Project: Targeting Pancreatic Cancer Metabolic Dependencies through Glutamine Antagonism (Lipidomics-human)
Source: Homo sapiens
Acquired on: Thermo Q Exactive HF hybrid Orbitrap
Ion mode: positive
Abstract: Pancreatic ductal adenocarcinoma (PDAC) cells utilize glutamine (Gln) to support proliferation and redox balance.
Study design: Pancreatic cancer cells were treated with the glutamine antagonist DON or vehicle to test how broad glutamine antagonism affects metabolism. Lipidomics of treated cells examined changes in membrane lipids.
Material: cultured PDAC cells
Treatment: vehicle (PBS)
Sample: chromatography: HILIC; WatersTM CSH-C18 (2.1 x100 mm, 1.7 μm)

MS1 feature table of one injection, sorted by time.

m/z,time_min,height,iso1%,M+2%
108.012,11.34,5.3e4,-,-
202.071,11.34,3.7e4,-,-
189.018,11.34,2.9e4,-,-
546.181,11.34,2.3e4,-,-
244.988,11.34,2.1e4,-,-
330.009,11.34,2.1e4,-,-
204.995,11.36,9.6e4,-,-
169.986,11.36,6.3e4,-,-
127.021,11.36,3.6e4,-,-
151.048,11.36,3.1e4,-,-
467.136,11.36,2.7e4,-,-
228.962,11.36,2.1e4,-,-
203.961,11.36,2.1e4,-,-
471.051,11.38,4.0e4,-,-
167.049,11.38,3.4e4,-,-
267.097,11.38,2.3e4,-,-
391.986,11.40,2.8e4,-,-
368.019,11.40,2.1e4,-,-
252.107,11.43,7.3e4,-,-
125.997,11.43,5.4e4,-,-
455.074,11.43,2.8e4,-,-
120.045,11.43,2.0e4,-,-
130.023,11.45,1.7e5,-,-
101.071,11.45,1.5e5,-,-
147.109,11.45,1.0e5,-,-
311.021,11.45,3.6e4,-,-
171.960,11.45,3.1e4,-,-
147.984,11.45,3.0e4,-,-
339.345,11.45,2.6e4,-,-
98.010,11.45,2.2e4,-,-
145.014,11.45,2.0e4,-,-
77.762,11.47,9.0e4,-,-
147.108,11.47,8.1e4,-,-
77.740,11.47,7.0e4,-,-
272.171,11.47,4.7e4,-,-
121.484,11.47,4.0e4,-,-
121.529,11.47,3.8e4,-,-
226.180,11.47,2.9e4,-,-
495.018,11.47,2.7e4,-,-
180.052,11.47,2.5e4,-,-
311.098,11.47,2.5e4,-,-
346.037,11.50,1.5e5,11,-
121.464,11.50,1.1e5,-,-
147.044,11.50,9.8e4,-,-
121.507,11.50,9.7e4,-,-
212.149,11.50,8.0e4,-,-
77.773,11.50,6.2e4,-,-
384.114,11.50,5.8e4,-,-
485.946,11.50,5.5e4,-,-
142.032,11.50,5.3e4,-,-
677.087,11.50,3.3e4,-,-
386.068,11.50,2.6e4,-,-
143.048,11.50,2.0e4,-,-
332.068,11.52,1.3e5,-,-
413.027,11.52,6.2e4,-,-
381.078,11.52,3.8e4,-,-
76.021,11.52,3.7e4,-,-
382.315,11.52,3.4e4,-,-
615.174,11.52,3.1e4,-,-
415.026,11.52,2.8e4,-,-
135.102,11.52,2.7e4,-,-
88.022,11.52,2.6e4,-,-
241.154,11.52,2.5e4,-,-
77.756,11.52,2.5e4,-,-
393.982,11.52,2.1e4,-,-
306.912,11.52,2.0e4,-,-
77.744,11.52,2.0e4,-,-
117.066,11.54,1.8e5,-,-
162.022,11.54,1.2e5,-,-
77.763,11.54,1.2e5,-,-
77.740,11.54,1.1e5,-,-
212.039,11.54,1.0e5,-,-
77.774,11.54,9.4e4,-,-
306.075,11.54,7.1e4,-,-
79.042,11.54,7.0e4,-,-
519.177,11.54,6.5e4,-,-
85.042,11.54,6.0e4,-,-
121.531,11.54,6.0e4,-,-
77.729,11.54,5.8e4,-,-
290.080,11.54,4.9e4,-,-
177.033,11.54,4.7e4,-,-
249.015,11.54,4.7e4,-,-
198.124,11.54,4.4e4,-,-
116.017,11.54,3.5e4,-,-
486.125,11.54,3.5e4,-,-
515.072,11.54,3.4e4,-,-
329.965,11.54,3.4e4,-,-
387.064,11.54,3.3e4,-,-
148.188,11.54,2.0e4,-,-
356.075,11.54,2.0e4,-,-
121.509,11.57,1.5e5,-,-
493.090,11.57,1.4e5,17,-
80.050,11.57,9.4e4,-,-
131.047,11.57,8.0e4,-,-
411.030,11.57,7.2e4,-,-
121.442,11.57,7.2e4,-,-
226.037,11.57,7.1e4,-,-
149.031,11.57,6.0e4,-,-
291.064,11.57,5.7e4,-,-
245.058,11.57,5.5e4,-,-
151.096,11.57,5.0e4,-,-
355.041,11.57,5.0e4,-,-
149.096,11.57,4.5e4,-,-
148.455,11.57,4.0e4,-,-
147.635,11.57,3.9e4,-,-
233.038,11.57,3.7e4,-,-
186.016,11.57,3.6e4,-,-
121.503,11.57,3.4e4,-,-
254.996,11.57,3.4e4,-,-
148.488,11.57,3.3e4,-,-
541.160,11.57,3.1e4,-,-
121.518,11.57,3.0e4,-,-
317.095,11.57,2.7e4,-,-
107.066,11.59,1.7e5,-,-
131.034,11.59,1.7e5,-,-
82.014,11.59,1.6e5,-,-
121.510,11.59,1.6e5,-,-
77.741,11.59,1.3e5,-,-
121.465,11.59,1.2e5,-,-
252.082,11.59,1.1e5,-,-
268.060,11.59,9.4e4,-,-
251.000,11.59,9.3e4,-,-
517.056,11.59,8.9e4,42,49
77.730,11.59,8.6e4,-,-
121.486,11.59,8.3e4,-,-
485.955,11.59,7.5e4,-,-
153.071,11.59,7.4e4,-,-
76.022,11.59,7.3e4,-,-
235.634,11.59,6.7e4,-,-
192.024,11.59,6.4e4,-,-
100.022,11.59,5.9e4,-,-
352.054,11.59,5.2e4,-,-
339.064,11.59,5.1e4,-,-
204.220,11.59,5.0e4,-,-
77.718,11.59,4.9e4,-,-
357.026,11.59,4.6e4,-,-
99.056,11.59,4.5e4,-,-
152.032,11.59,4.4e4,-,-
521.052,11.59,4.3e4,-,-
147.667,11.59,4.0e4,-,-
72.045,11.59,3.9e4,-,-
77.768,11.59,3.8e4,-,-
121.506,11.59,3.6e4,-,-
653.120,11.59,3.5e4,-,-
77.752,11.59,3.3e4,-,-
485.779,11.59,3.2e4,-,-
77.757,11.59,3.2e4,-,-
77.759,11.59,3.1e4,-,-
121.459,11.59,3.1e4,-,-
77.707,11.59,2.7e4,-,-
601.641,11.59,2.7e4,127,-
276.155,11.59,2.7e4,-,-
77.737,11.59,2.6e4,-,-
359.023,11.59,2.6e4,-,-
121.498,11.59,2.5e4,-,-
103.039,11.59,2.4e4,-,-
246.181,11.59,2.3e4,-,-
144.951,11.59,2.2e4,-,-
194.118,11.59,2.2e4,-,-
121.502,11.59,2.2e4,-,-
121.494,11.59,2.1e4,-,-
317.082,11.61,1.7e5,22,12
184.117,11.61,1.5e5,-,-
212.151,11.61,9.1e4,-,-
77.774,11.61,8.8e4,-,-
121.487,11.61,7.3e4,-,-
121.532,11.61,6.6e4,-,-
477.112,11.61,6.3e4,-,-
147.633,11.61,6.2e4,-,-
480.112,11.61,6.0e4,-,-
148.489,11.61,5.9e4,-,-
186.007,11.61,5.8e4,-,-
371.007,11.61,5.5e4,-,-
251.069,11.61,4.8e4,-,-
295.113,11.61,4.5e4,-,-
266.977,11.61,3.5e4,-,-
121.421,11.61,3.3e4,-,-
145.013,11.61,2.7e4,-,-
339.073,11.61,2.7e4,-,-
213.094,11.61,2.5e4,-,-
121.523,11.61,2.3e4,-,-
77.786,11.61,2.3e4,-,-
75.032,11.61,2.2e4,-,-
144.011,11.61,2.2e4,-,-
228.232,11.61,2.2e4,-,-
121.467,11.63,1.3e5,-,-
77.742,11.63,1.2e5,-,-
77.765,11.63,1.1e5,-,-
121.511,11.63,1.1e5,-,-
77.776,11.63,8.6e4,-,-
121.444,11.63,7.8e4,-,-
244.165,11.63,7.2e4,-,-
521.086,11.63,4.3e4,-,-
121.499,11.63,3.3e4,-,-
204.134,11.63,2.9e4,-,-
508.108,11.63,2.9e4,-,-
130.967,11.63,2.9e4,-,-
93.474,11.63,2.8e4,-,-
262.092,11.63,2.7e4,-,-
163.988,11.63,2.7e4,-,-
77.754,11.63,2.7e4,-,-
165.113,11.63,2.2e4,-,-
121.576,11.63,2.0e4,-,-
361.054,11.65,9.8e4,-,-
87.056,11.65,9.5e4,-,-
439.141,11.65,8.8e4,-,-
98.024,11.65,7.8e4,-,-
176.013,11.65,6.7e4,-,-
252.997,11.65,4.5e4,-,-
134.017,11.65,4.4e4,-,-
194.048,11.65,3.7e4,-,-
77.769,11.65,3.3e4,-,-
220.019,11.65,3.0e4,-,-
160.181,11.65,2.6e4,-,-
121.466,11.68,1.4e5,-,-
77.763,11.68,9.9e4,-,-
74.024,11.68,9.3e4,-,-
70.029,11.68,7.0e4,-,-
90.071,11.68,4.0e4,-,-
486.135,11.68,3.5e4,-,-
213.054,11.68,2.5e4,-,-
199.180,11.68,2.4e4,-,-
214.011,11.68,2.4e4,-,-
383.037,11.68,2.4e4,-,-
121.494,11.68,2.4e4,-,-
345.077,11.70,4.1e4,-,-
280.102,11.70,4.0e4,-,-
163.133,11.70,3.4e4,-,-
104.052,11.70,3.2e4,-,-
157.061,11.70,3.0e4,-,-
217.107,11.70,2.1e4,-,-
568.183,11.72,1.3e5,24,-
69.034,11.72,7.8e4,-,-
121.489,11.72,7.5e4,-,-
77.764,11.72,7.5e4,-,-
195.061,11.72,3.9e4,-,-
103.087,11.72,2.9e4,-,-
296.055,11.72,2.5e4,-,-
263.049,11.72,2.0e4,-,-
206.055,11.74,1.6e5,-,-
345.105,11.74,9.8e4,-,-
121.533,11.74,7.1e4,-,-
221.113,11.74,6.9e4,-,-
255.029,11.74,6.2e4,-,-
176.098,11.74,6.1e4,-,-
330.061,11.74,6.0e4,-,-
134.073,11.74,4.1e4,-,-
77.719,11.74,2.7e4,-,-
183.529,11.74,2.1e4,-,-
135.102,11.74,2.0e4,-,-
121.467,11.76,8.8e4,-,-
485.961,11.76,5.8e4,-,-
77.730,11.76,4.9e4,-,-
176.014,11.76,3.0e4,-,-
90.526,11.76,2.8e4,-,-
125.000,11.79,1.2e5,-,-
101.060,11.79,1.1e5,-,-
100.076,11.79,1.0e5,-,-
128.071,11.79,3.5e4,-,-
104.052,11.79,3.3e4,-,-
202.180,11.79,2.8e4,-,-
160.097,11.79,2.6e4,-,-
134.017,11.79,2.3e4,-,-
333.176,11.79,2.3e4,-,-
285.119,11.79,2.1e4,-,-
485.786,11.79,2.0e4,-,-
121.511,11.81,7.1e4,-,-
138.055,11.81,7.0e4,-,-
185.070,11.81,6.5e4,-,-
121.490,11.81,5.5e4,-,-
274.068,11.81,4.8e4,-,-
263.073,11.81,4.3e4,-,-
147.984,11.81,2.9e4,-,-
98.061,11.81,2.8e4,-,-
157.029,11.81,2.7e4,-,-
212.986,11.81,2.7e4,-,-
108.081,11.81,2.6e4,-,-
136.022,11.81,2.6e4,-,-
236.073,11.81,2.2e4,-,-
266.123,11.81,2.2e4,-,-
173.092,11.81,2.0e4,-,-
77.742,11.85,6.5e4,-,-
121.045,11.85,2.9e4,-,-
165.113,11.85,2.5e4,-,-
218.028,11.85,2.3e4,-,-
368.019,11.85,2.2e4,-,-
265.079,11.85,2.1e4,-,-
288.105,11.85,2.1e4,-,-
292.102,11.85,2.0e4,-,-
156.112,11.87,8.3e4,-,-
310.112,11.87,4.7e4,-,-
213.018,11.87,3.1e4,-,-
216.226,11.87,2.3e4,-,-
120.081,11.87,2.3e4,-,-
92.047,11.89,1.3e5,-,-
121.467,11.89,6.9e4,-,-
77.028,11.89,2.7e4,-,-
254.045,11.89,2.0e4,-,-
184.029,11.92,1.7e5,-,-
117.076,11.92,4.1e4,-,-
156.042,11.94,1.4e5,-,-
165.982,11.94,5.6e4,-,-
77.730,11.94,3.5e4,-,-
470.143,11.94,3.3e4,-,-
203.172,11.94,3.3e4,-,-
147.077,11.94,3.2e4,-,-
227.113,11.94,2.7e4,-,-
111.039,11.94,2.5e4,-,-
79.044,11.96,1.6e5,-,-
203.276,11.96,4.3e4,-,-
77.776,11.96,4.1e4,-,-
363.186,11.96,2.0e4,-,-
180.062,11.98,1.0e5,-,-
196.039,11.98,9.9e4,-,-
121.513,11.98,6.7e4,-,-
77.765,11.98,6.1e4,-,-
77.743,11.98,5.1e4,-,-
195.003,11.98,3.4e4,-,-
199.043,11.98,2.6e4,-,-
93.602,11.98,2.3e4,-,-
238.045,12.00,1.2e5,-,-
165.049,12.00,1.2e5,-,-
198.053,12.00,7.9e4,-,-
110.050,12.00,7.2e4,-,-
173.021,12.00,7.0e4,-,-
187.070,12.00,7.0e4,-,-
307.992,12.00,6.0e4,-,-
118.056,12.00,3.6e4,-,-
295.036,12.00,2.9e4,-,-
82.053,12.00,2.8e4,-,-
138.988,12.00,2.6e4,-,-
97.974,12.00,2.5e4,-,-
155.013,12.00,2.4e4,-,-
130.061,12.00,2.1e4,-,-
178.059,12.02,1.5e5,-,-
84.081,12.02,1.1e5,-,-
77.742,12.02,5.6e4,-,-
165.070,12.02,3.9e4,-,-
77.731,12.02,3.8e4,-,-
497.146,12.02,3.6e4,-,-
485.970,12.02,3.6e4,-,-
117.082,12.02,3.1e4,-,-
121.446,12.02,2.8e4,-,-
121.535,12.02,2.7e4,-,-
88.060,12.02,2.3e4,-,-
177.033,12.02,2.2e4,-,-
165.126,12.04,1.3e5,-,-
97.029,12.04,4.2e4,-,-
203.275,12.04,3.9e4,-,-
241.154,12.04,2.3e4,-,-
140.011,12.04,2.2e4,-,-
157.074,12.07,1.5e5,-,-
164.091,12.07,1.5e5,-,-
102.072,12.07,6.2e4,-,-
112.087,12.07,6.1e4,-,-
100.056,12.07,5.5e4,-,-
123.065,12.07,2.9e4,-,-
89.068,12.09,1.4e5,-,-
117.076,12.09,6.9e4,-,-
196.040,12.09,4.8e4,-,-
98.009,12.09,2.8e4,-,-
158.084,12.09,2.2e4,-,-
77.741,12.11,5.2e4,-,-
173.021,12.11,4.6e4,-,-
120.102,12.11,4.2e4,-,-
77.765,12.11,4.1e4,-,-
167.092,12.11,3.6e4,-,-
625.114,12.11,2.7e4,-,-
84.012,12.11,2.4e4,-,-
86.065,12.11,2.3e4,-,-
405.008,12.13,7.3e4,-,-
97.029,12.13,7.1e4,-,-
121.511,12.13,6.7e4,-,-
118.067,12.13,2.4e4,-,-
144.066,12.15,1.1e5,-,-
110.051,12.15,6.1e4,-,-
422.035,12.15,4.2e4,-,-
111.069,12.15,3.7e4,-,-
172.116,12.15,3.4e4,-,-
118.057,12.15,3.0e4,-,-
82.053,12.15,2.1e4,-,-
165.050,12.18,1.2e5,-,-
325.043,12.18,7.9e4,-,-
96.045,12.18,6.7e4,-,-
184.119,12.18,5.9e4,-,-
168.066,12.18,5.6e4,-,-
77.764,12.18,5.1e4,-,-
646.034,12.18,4.7e4,-,-
630.070,12.18,4.2e4,-,-
360.149,12.18,2.1e4,-,-
176.103,12.20,1.7e5,-,-
156.112,12.20,1.7e5,-,-
165.127,12.20,1.2e5,-,-
117.076,12.20,7.1e4,-,-
110.093,12.20,6.5e4,-,-
121.511,12.20,6.0e4,-,-
308.189,12.20,4.2e4,-,-
126.055,12.20,3.8e4,-,-
337.040,12.20,3.1e4,-,-
113.071,12.20,2.2e4,-,-
